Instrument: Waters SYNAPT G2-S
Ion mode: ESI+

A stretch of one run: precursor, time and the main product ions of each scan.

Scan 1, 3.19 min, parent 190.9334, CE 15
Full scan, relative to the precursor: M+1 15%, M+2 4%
strong (>30%): 62.924 65.037 81.986 96.961 101.941 125.911 128.064 132.906 134.890 135.045 135.050 138.942 152.904

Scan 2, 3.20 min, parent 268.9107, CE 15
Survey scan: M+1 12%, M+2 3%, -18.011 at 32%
strong (>30%): 105.000 127.993 140.005 144.959 155.861 156.888 160.887 161.982 166.934 172.865 188.056 198.926 207.010 208.942 209.086 209.873 224.881 228.890
medium (5-30%): 139.862 164.879 167.915 211.092

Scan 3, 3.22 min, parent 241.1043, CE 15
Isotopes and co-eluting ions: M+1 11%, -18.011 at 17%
strong (>30%): 80.048 103.883 122.166 124.906 130.932 135.009 151.921 152.015 156.888 158.899 174.952 180.061 180.144 181.015 183.998 186.786 192.178 195.210 235.115 235.183 236.209 239.076

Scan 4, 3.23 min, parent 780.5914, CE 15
strong (>30%): 144.083 146.031 391.119 427.243 468.285 470.693 482.312 487.293 598.302 615.271 657.643 663.345 679.835 688.521 709.042 710.377 718.171 720.949 732.589 776.348 777.401 780.583

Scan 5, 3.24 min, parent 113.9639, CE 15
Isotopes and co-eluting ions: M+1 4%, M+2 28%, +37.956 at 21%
strong (>30%): 69.457 69.507

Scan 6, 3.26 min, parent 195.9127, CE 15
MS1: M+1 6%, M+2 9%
strong (>30%): 72.937 107.947 113.964 115.966 120.951 127.904 136.934 180.989
medium (5-30%): 55.934 108.904 156.977 176.995

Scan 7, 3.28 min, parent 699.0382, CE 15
strong (>30%): 84.045 656.327 699.032 699.045
medium (5-30%): 159.858 169.062 183.152 281.226 369.725 410.941 422.970 436.006 457.069 468.242 484.513 512.482 538.797 622.342 670.689 671.846 674.030 691.886

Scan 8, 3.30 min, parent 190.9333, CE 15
strong (>30%): 107.046 107.963 115.966 132.905 135.045 165.071 173.925

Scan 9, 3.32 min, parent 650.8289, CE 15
strong (>30%): 279.238 293.919 370.034 388.195 428.884 451.163 498.781 508.160 515.665 533.711 540.776 555.262 571.273 572.797 598.296 636.281
medium (5-30%): 165.060 407.761 423.704 459.249 477.130 508.654

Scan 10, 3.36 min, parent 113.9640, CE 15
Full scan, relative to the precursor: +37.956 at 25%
strong (>30%): 62.046 75.901 80.890 82.018 86.869 87.024 104.986
medium (5-30%): 69.076 78.060 89.108

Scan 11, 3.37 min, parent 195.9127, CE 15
strong (>30%): 72.074 113.941 113.961 117.961 138.959 152.064 153.067 155.982 176.216
medium (5-30%): 179.047

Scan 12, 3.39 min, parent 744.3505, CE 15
strong (>30%): 129.103 137.072 158.998 223.111 261.085 316.068 369.166 424.933 446.104 467.714 505.243 521.270 537.609 560.232 578.190 608.779 616.531 629.117 633.262 665.323 687.467 710.582

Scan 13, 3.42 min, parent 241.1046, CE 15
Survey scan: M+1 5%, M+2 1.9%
strong (>30%): 52.904 61.982 83.963 119.890 134.979 147.015 148.830 151.921 151.926 167.799 168.937 187.843 195.076 202.860 212.226 216.009 223.758 224.841
medium (5-30%): 85.036 133.030 167.916 173.198

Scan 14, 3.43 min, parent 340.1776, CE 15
strong (>30%): 115.052 152.985 172.208 173.871 175.987 178.942 189.936 199.858 200.928 209.873 210.964 212.898 217.983 225.999 252.091 253.858 257.069 259.880 286.014 300.053 323.679 328.770

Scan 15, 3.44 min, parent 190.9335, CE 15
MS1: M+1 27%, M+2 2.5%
strong (>30%): 103.056 113.964 132.905 135.021 146.057

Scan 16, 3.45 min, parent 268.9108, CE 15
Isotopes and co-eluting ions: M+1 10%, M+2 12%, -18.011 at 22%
strong (>30%): 85.946 97.970 113.978 165.978 180.922 184.860 187.884 192.872 194.865 212.867 223.938 226.957
medium (5-30%): 86.975 158.976 169.868 185.865 195.012 197.038 198.867 210.875 224.062 250.907

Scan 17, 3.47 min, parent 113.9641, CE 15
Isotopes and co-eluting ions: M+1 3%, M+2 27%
strong (>30%): 55.049 59.001 59.943 82.070 92.046 97.031 102.026 103.853 111.916

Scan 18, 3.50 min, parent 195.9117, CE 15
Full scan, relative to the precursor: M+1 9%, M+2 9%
strong (>30%): 72.936 78.953 96.960 108.052 113.964 115.966 117.960 118.922 120.925 123.061 138.964 153.068 154.075 156.960 175.919

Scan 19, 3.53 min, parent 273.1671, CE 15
strong (>30%): 273.164 273.170
medium (5-30%): 125.973 128.872 129.021 132.905 142.934 148.909 180.922 193.938 247.826
weak (<5%): 136.878 139.861 144.866 147.931 149.905 149.930 168.927 192.114 198.932 234.950 244.968

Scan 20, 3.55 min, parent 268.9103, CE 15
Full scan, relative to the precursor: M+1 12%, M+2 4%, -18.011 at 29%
strong (>30%): 78.105 79.900 113.903 114.838 132.904 155.866 172.792 182.938 190.934 205.810 210.885 213.015 234.257 236.038 256.253
medium (5-30%): 131.087 138.161 153.956 214.827 215.109 220.879 247.190

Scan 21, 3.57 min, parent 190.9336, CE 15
strong (>30%): 105.071 113.966 131.930 132.896 133.155 134.893 135.043 150.914
medium (5-30%): 130.067

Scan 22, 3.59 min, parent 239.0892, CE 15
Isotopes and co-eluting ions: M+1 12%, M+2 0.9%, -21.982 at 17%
strong (>30%): 72.938 81.950 129.956 134.913 138.891 142.897 150.907 150.915 151.918 151.923 155.952 156.889 158.892 174.902 179.896 183.936 187.143 196.110 208.830
medium (5-30%): 56.965 128.001 134.903

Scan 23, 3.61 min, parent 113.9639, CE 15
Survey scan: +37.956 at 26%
strong (>30%): 53.013 67.990 85.044 85.867 95.897 97.911 103.906

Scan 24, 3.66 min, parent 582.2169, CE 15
strong (>30%): 84.044 130.063 132.083 204.189 212.242 238.077 264.827 282.010 303.096 304.737 340.337 408.882 424.717 432.470 449.154 454.223 458.378 465.236 525.688 542.693 558.262 576.966

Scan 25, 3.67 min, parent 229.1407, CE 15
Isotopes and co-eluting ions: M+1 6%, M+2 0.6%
strong (>30%): 111.003 130.909 132.903 132.906 150.915 166.934 174.128 229.143
medium (5-30%): 72.937 113.025 131.906 145.067 148.912 150.910 159.094 160.888 171.862 192.146 193.979

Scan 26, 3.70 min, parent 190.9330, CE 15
strong (>30%): 63.038 68.944 111.971 132.905 135.040 136.986 163.078 187.238
medium (5-30%): 77.040 95.979 135.045

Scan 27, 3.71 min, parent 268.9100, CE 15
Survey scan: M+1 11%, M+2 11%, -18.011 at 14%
strong (>30%): 82.979 132.903 141.915 142.074 145.102 149.906 177.927 186.886 195.916 198.928 248.902
medium (5-30%): 152.018 154.892 162.180 198.063 211.884 212.101 249.875

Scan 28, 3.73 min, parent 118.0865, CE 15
strong (>30%): 118.089

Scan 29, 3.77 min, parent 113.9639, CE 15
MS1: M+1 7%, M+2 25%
strong (>30%): 72.938

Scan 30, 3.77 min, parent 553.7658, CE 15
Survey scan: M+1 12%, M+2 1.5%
strong (>30%): 104.053 118.063 199.080 235.123 241.129 371.749 395.749 397.204 406.215 416.733 421.754 467.723 503.290
medium (5-30%): 63.084 130.065 268.226 329.767 351.075 351.721 423.759 473.750 475.697

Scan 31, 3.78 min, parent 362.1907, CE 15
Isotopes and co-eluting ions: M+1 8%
strong (>30%): 155.090 174.054 188.875 193.124 212.866 257.862 264.154 275.728 280.863 282.149 284.327 284.913 287.851 287.981 321.924 347.406 362.191
medium (5-30%): 158.001 277.051 282.826 283.806 283.905

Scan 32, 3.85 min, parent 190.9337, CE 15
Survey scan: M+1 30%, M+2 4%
strong (>30%): 88.955 104.956 107.049 125.925 127.025 134.021 150.917 174.120

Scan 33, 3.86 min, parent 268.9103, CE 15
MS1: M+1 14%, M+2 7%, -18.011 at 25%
strong (>30%): 139.867 144.073 149.907 151.915 156.888 192.870 198.930 223.862 253.897
medium (5-30%): 120.953 140.866 140.931 155.861 158.876 166.034 166.096 184.838 206.902 207.005 214.925 230.955 259.799

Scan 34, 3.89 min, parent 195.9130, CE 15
strong (>30%): 55.935 113.964 114.967 132.902 133.913 140.884
medium (5-30%): 67.935 72.938 93.870 131.926 138.968 139.952 146.060 156.963

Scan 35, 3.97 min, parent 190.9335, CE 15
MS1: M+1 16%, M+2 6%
strong (>30%): 80.062 107.048 107.052 130.909 135.037
medium (5-30%): 105.070 130.899 132.903 134.901 164.072

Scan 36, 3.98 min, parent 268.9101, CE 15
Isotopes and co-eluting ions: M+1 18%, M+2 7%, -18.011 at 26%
strong (>30%): 139.866 155.860 157.886 166.933 190.931 210.117 210.876 210.901 215.088 218.991 223.109
medium (5-30%): 97.970 149.904 156.891 160.084 167.016 189.906 200.925 211.881 212.007 212.866 264.944

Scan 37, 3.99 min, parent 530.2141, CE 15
strong (>30%): 110.026 110.071 145.061 155.117 185.091 232.142 243.128 259.018 293.874 447.341 452.260 489.752 497.116
medium (5-30%): 121.083 184.105 215.142 268.967 274.012 330.072 337.165 348.981 467.121

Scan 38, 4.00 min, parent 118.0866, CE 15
strong (>30%): 118.083

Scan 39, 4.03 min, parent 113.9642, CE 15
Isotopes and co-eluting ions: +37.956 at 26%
strong (>30%): 60.924 60.953 62.675 68.252

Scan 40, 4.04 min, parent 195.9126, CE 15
strong (>30%): 110.053 115.054 120.955 176.905
medium (5-30%): 55.935 72.936 72.939 117.963 137.096 173.078

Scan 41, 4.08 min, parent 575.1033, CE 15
strong (>30%): 91.054 110.057 129.103 136.076 206.139 209.057 233.121 240.137 250.159 262.774 277.143 277.158 278.984 354.201 368.231 414.842 466.919 472.288 525.413 554.634 558.087 572.724

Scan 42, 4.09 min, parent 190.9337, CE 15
strong (>30%): 132.905 139.054 150.915
medium (5-30%): 91.057 138.067 142.883 177.071

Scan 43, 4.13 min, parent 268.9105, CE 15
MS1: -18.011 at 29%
strong (>30%): 107.086 132.904 133.959 136.880 139.867 149.905 153.868 160.885 166.934 167.919 168.926 171.858 173.872 182.935 185.883 185.901 192.047 192.867 199.861 210.908 226.884 264.805

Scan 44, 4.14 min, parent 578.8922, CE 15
strong (>30%): 129.103 140.082 145.103 160.094 184.122 216.138 240.135 251.117 340.132 389.741 390.746 428.750 458.187 469.771 480.246 488.230 495.826 536.192 546.400 563.079 567.375 573.784

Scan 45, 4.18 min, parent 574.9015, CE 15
strong (>30%): 72.081 91.055 112.075 117.103 120.082 121.083 140.091 148.060 187.107 239.145 245.084 289.776 292.102 329.996 343.370 379.216 388.669 406.762 410.232 425.781 501.727 554.307

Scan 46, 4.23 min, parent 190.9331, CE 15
strong (>30%): 107.049 135.047
medium (5-30%): 70.941 94.982 151.908 165.071

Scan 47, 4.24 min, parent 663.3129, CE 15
strong (>30%): 86.097 103.056 142.950 198.119 213.051 243.135 297.764 309.085 337.360 352.245 354.185 385.802 398.029 418.230 423.183 483.275 494.696 532.109 535.269 539.678 549.875 636.860

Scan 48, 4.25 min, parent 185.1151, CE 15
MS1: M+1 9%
strong (>30%): 98.962 100.965 115.980 157.074

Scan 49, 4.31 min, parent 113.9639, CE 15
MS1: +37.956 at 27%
strong (>30%): 94.557

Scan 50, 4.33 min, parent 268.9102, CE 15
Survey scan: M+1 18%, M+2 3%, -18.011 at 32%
strong (>30%): 100.994 112.903 121.088 139.886 146.980 156.891 161.882 167.921 169.872 173.133 180.913 182.937 186.879 198.927 198.934 202.972 210.882 212.946 227.886 228.920 230.965 255.766

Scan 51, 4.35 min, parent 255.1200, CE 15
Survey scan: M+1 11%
strong (>30%): 55.057 61.898 74.937 100.878 110.084 123.011 132.978 134.902 134.910 149.907 153.069 154.898 155.861 158.932 166.926 171.854 196.178 197.190 198.913 198.932 200.217 227.036

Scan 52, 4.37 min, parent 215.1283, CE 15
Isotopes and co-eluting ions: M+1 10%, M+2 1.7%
strong (>30%): 74.938 77.041 81.030 92.904 96.962 109.101 118.921 127.035 132.905 144.865 145.149 149.907 152.978 155.863 170.046
medium (5-30%): 134.095 136.931

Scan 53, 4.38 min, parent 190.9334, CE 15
strong (>30%): 79.054 100.914 107.050 111.969 115.968 131.897 168.922

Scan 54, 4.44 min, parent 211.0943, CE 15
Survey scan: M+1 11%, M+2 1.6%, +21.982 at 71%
strong (>30%): 66.985 113.965 119.017 119.961 122.977 123.009 124.967 126.983 128.961 150.132 155.964 163.806 171.120
medium (5-30%): 122.971 142.965 170.996

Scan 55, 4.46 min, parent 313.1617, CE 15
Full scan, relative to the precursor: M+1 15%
strong (>30%): 113.976 132.905 169.014 227.058 313.164
medium (5-30%): 129.068 153.024 155.032 179.022 191.037 194.940 209.048 212.869 214.044 222.968 227.230 238.016 249.064 269.029

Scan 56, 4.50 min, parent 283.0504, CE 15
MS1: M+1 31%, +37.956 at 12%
strong (>30%): 109.981 113.979 123.996 174.982 182.915 209.876
medium (5-30%): 72.938 81.000 95.968 99.977 110.972 114.985 121.982 155.982 168.993 174.864 179.016 180.858 198.152 225.019 237.752 245.893

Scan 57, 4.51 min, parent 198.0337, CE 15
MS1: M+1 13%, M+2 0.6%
strong (>30%): 96.962 98.975 109.980 120.952 130.065 130.954 138.950 158.991

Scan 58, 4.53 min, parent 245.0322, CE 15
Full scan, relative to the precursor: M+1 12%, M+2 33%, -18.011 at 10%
strong (>30%): 130.907 147.911 147.984 149.924 186.055
medium (5-30%): 103.107 112.991 130.914 188.939 190.058 190.931 201.004 205.101 231.058

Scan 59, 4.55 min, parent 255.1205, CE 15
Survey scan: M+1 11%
strong (>30%): 51.973 52.051 89.975 101.005 108.846 118.921 132.903 149.079 149.902 150.912 151.188 155.858 160.901 162.912 171.804 172.864 184.945 188.862 198.935 219.855 235.184 242.945

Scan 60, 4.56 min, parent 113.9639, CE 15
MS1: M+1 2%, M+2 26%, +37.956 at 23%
strong (>30%): 72.055
